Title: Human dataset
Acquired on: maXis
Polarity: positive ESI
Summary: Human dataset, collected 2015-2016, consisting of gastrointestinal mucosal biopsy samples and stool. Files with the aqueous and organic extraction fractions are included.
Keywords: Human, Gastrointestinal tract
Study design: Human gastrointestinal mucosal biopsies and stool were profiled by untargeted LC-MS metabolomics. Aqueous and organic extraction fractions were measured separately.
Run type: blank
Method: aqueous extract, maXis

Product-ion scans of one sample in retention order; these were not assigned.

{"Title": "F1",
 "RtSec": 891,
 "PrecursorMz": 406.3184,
 "masses": [123.119, 138.917, 165.011, 171.868, 277.142, 288.041, 304.142, 317.104, 360.313, 361.316, 371.236, 375.141, 404.305, 406.320],
 "heights": [13, 12, 13, 15, 14, 12, 14, 12, 100, 37, 14, 13, 18, 41]}

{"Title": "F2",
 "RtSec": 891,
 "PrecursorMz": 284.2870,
 "masses": [134.092, 135.076, 135.099, 139.119, 158.153, 173.090, 177.125, 187.154, 192.864, 194.881, 210.123, 243.210, 282.219, 284.286],
 "heights": [18, 13, 19, 12, 12, 16, 13, 12, 12, 15, 11, 12, 35, 100]}

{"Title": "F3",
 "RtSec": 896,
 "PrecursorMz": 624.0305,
 "masses": [331.953, 351.959, 393.969, 413.977, 415.971, 455.984, 475.992, 477.987, 540.005, 541.006, 558.015, 622.028],
 "heights": [2, 2, 4, 3, 2, 4, 4, 7, 15, 2, 5, 100]}

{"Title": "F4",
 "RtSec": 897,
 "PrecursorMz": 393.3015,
 "masses": [124.089, 125.962, 134.098, 137.103, 149.025, 161.053, 174.989, 202.860, 245.098, 281.176, 321.123, 387.169, 391.210, 393.300],
 "heights": [6, 6, 16, 6, 10, 6, 6, 7, 7, 13, 7, 6, 8, 100]}

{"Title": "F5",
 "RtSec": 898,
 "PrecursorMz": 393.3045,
 "masses": [134.100, 135.103, 149.027, 150.068, 215.143, 265.129, 281.175, 282.222, 303.233, 322.262, 323.263, 349.242, 391.216, 393.303],
 "heights": [54, 16, 17, 9, 8, 9, 27, 9, 12, 38, 19, 13, 11, 100]}

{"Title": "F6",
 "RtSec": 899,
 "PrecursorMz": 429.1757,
 "masses": [103.956, 121.969, 123.965, 131.962, 133.970, 144.984, 146.983, 162.975, 164.976, 175.978, 215.054, 217.039, 287.183, 416.161],
 "heights": [80, 100, 94, 98, 47, 94, 71, 46, 58, 44, 52, 55, 61, 60]}

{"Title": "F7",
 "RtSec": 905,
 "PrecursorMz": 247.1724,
 "masses": [71.084, 107.062, 124.089, 135.993, 148.094, 148.120, 149.089, 163.115, 164.107, 165.116, 167.123, 175.108, 177.073, 219.095],
 "heights": [12, 16, 100, 8, 16, 10, 9, 8, 8, 9, 8, 8, 8, 10]}

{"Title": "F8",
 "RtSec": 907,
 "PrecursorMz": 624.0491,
 "masses": [393.977, 413.985, 415.980, 455.997, 476.002, 477.999, 540.018, 558.029, 622.043, 624.049],
 "heights": [3, 2, 3, 5, 3, 5, 14, 5, 100, 2]}

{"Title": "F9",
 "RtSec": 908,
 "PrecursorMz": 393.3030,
 "masses": [149.025, 163.899, 173.021, 183.013, 235.867, 281.177, 282.181, 283.198, 304.220, 310.174, 383.370, 391.205, 391.417, 393.302],
 "heights": [5, 4, 3, 4, 4, 11, 6, 3, 4, 3, 5, 3, 4, 100]}

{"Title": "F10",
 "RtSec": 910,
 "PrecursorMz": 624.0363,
 "masses": [331.956, 393.974, 415.972, 455.988, 475.995, 477.990, 540.007, 541.012, 558.017, 622.032],
 "heights": [2, 3, 2, 3, 4, 6, 14, 2, 5, 100]}

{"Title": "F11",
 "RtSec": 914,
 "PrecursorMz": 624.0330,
 "masses": [331.955, 393.972, 413.977, 455.991, 475.993, 477.989, 540.005, 558.016, 622.029, 624.031],
 "heights": [3, 3, 2, 3, 3, 5, 12, 4, 100, 3]}

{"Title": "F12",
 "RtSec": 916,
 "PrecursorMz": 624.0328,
 "masses": [331.954, 393.970, 413.977, 415.970, 455.985, 475.993, 477.988, 540.006, 541.013, 558.017, 622.029, 624.034],
 "heights": [2, 4, 4, 2, 3, 4, 6, 14, 2, 4, 100, 3]}

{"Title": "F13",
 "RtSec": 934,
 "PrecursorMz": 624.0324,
 "masses": [393.970, 415.971, 455.987, 475.993, 477.988, 540.005, 541.008, 558.016, 622.029, 624.031],
 "heights": [4, 2, 2, 3, 6, 13, 2, 4, 100, 2]}

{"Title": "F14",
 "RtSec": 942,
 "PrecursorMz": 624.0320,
 "masses": [393.970, 415.971, 455.986, 475.993, 477.988, 540.005, 558.017, 622.029, 624.030],
 "heights": [3, 2, 4, 3, 5, 12, 4, 100, 3]}

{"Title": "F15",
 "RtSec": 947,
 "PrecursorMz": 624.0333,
 "masses": [331.953, 393.969, 413.974, 415.971, 455.987, 475.993, 477.988, 540.006, 558.014, 622.029, 624.032],
 "heights": [2, 2, 3, 2, 3, 3, 6, 12, 4, 100, 2]}

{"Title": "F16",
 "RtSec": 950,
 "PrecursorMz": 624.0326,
 "masses": [393.969, 415.971, 455.986, 475.993, 477.988, 540.005, 558.015, 622.029, 624.033],
 "heights": [3, 2, 3, 3, 6, 15, 4, 100, 3]}

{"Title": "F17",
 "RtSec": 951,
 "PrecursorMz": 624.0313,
 "masses": [331.954, 393.970, 415.971, 455.986, 475.993, 477.988, 540.005, 558.016, 622.029],
 "heights": [2, 4, 2, 3, 3, 6, 12, 4, 100]}

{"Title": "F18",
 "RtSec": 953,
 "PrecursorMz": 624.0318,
 "masses": [331.952, 393.969, 415.973, 455.986, 475.991, 477.989, 540.005, 558.017, 622.029, 624.034],
 "heights": [2, 4, 2, 3, 4, 6, 13, 5, 100, 2]}

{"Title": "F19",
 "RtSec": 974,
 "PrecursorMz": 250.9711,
 "masses": [97.954, 109.042, 113.964, 115.959, 131.931, 133.970, 134.971, 148.954, 156.993, 174.094, 183.007, 188.948, 193.968, 201.865],
 "heights": [8, 9, 15, 100, 10, 34, 13, 9, 13, 9, 9, 8, 8, 12]}

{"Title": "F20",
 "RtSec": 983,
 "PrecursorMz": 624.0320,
 "masses": [393.970, 413.975, 455.986, 475.992, 477.988, 540.005, 558.014, 622.029],
 "heights": [3, 2, 3, 3, 5, 10, 3, 100]}

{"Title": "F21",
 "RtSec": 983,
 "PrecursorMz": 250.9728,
 "masses": [104.933, 115.959, 115.986, 117.995, 133.969, 145.098, 152.945, 168.921, 170.956, 176.949, 177.911, 204.930, 206.969, 230.056],
 "heights": [10, 100, 10, 13, 35, 10, 14, 11, 16, 11, 10, 10, 10, 10]}

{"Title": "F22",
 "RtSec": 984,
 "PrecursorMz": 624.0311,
 "masses": [331.953, 393.970, 413.975, 415.970, 455.986, 475.993, 477.989, 540.005, 558.014, 622.029, 624.032],
 "heights": [2, 3, 2, 2, 2, 3, 5, 12, 4, 100, 2]}

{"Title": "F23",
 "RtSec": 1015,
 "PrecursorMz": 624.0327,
 "masses": [393.970, 413.976, 415.970, 455.986, 475.992, 477.987, 540.005, 558.015, 622.029, 624.031],
 "heights": [3, 2, 2, 2, 3, 5, 11, 4, 100, 2]}

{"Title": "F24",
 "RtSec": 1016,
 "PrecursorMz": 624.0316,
 "masses": [393.970, 413.976, 455.986, 475.992, 477.988, 540.005, 558.015, 622.029],
 "heights": [3, 2, 3, 4, 5, 12, 5, 100]}

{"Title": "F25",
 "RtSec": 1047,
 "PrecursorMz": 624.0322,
 "masses": [393.970, 415.971, 455.986, 475.992, 477.989, 540.005, 541.006, 558.016, 622.029, 624.032],
 "heights": [3, 2, 3, 3, 5, 12, 2, 4, 100, 2]}

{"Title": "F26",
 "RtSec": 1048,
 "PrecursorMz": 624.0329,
 "masses": [393.970, 413.975, 455.987, 475.992, 477.988, 540.005, 558.015, 622.029, 624.034],
 "heights": [3, 2, 2, 2, 5, 12, 5, 100, 2]}

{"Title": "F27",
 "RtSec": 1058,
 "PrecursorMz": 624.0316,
 "masses": [393.970, 455.986, 475.992, 477.988, 540.005, 558.015, 622.029, 624.031],
 "heights": [2, 2, 3, 5, 10, 3, 100, 2]}

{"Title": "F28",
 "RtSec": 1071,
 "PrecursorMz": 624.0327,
 "masses": [393.970, 415.971, 455.986, 475.992, 477.988, 540.005, 558.014, 622.029, 624.031],
 "heights": [3, 2, 3, 3, 6, 12, 4, 100, 2]}

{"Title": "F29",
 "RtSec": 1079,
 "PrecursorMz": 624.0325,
 "masses": [393.970, 455.987, 475.992, 477.987, 540.005, 558.015, 622.029],
 "heights": [3, 3, 3, 4, 13, 4, 100]}

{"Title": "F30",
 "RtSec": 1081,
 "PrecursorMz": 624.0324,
 "masses": [393.970, 413.977, 455.987, 475.992, 477.988, 540.005, 558.015, 622.029, 624.032],
 "heights": [3, 2, 2, 3, 4, 12, 4, 100, 3]}
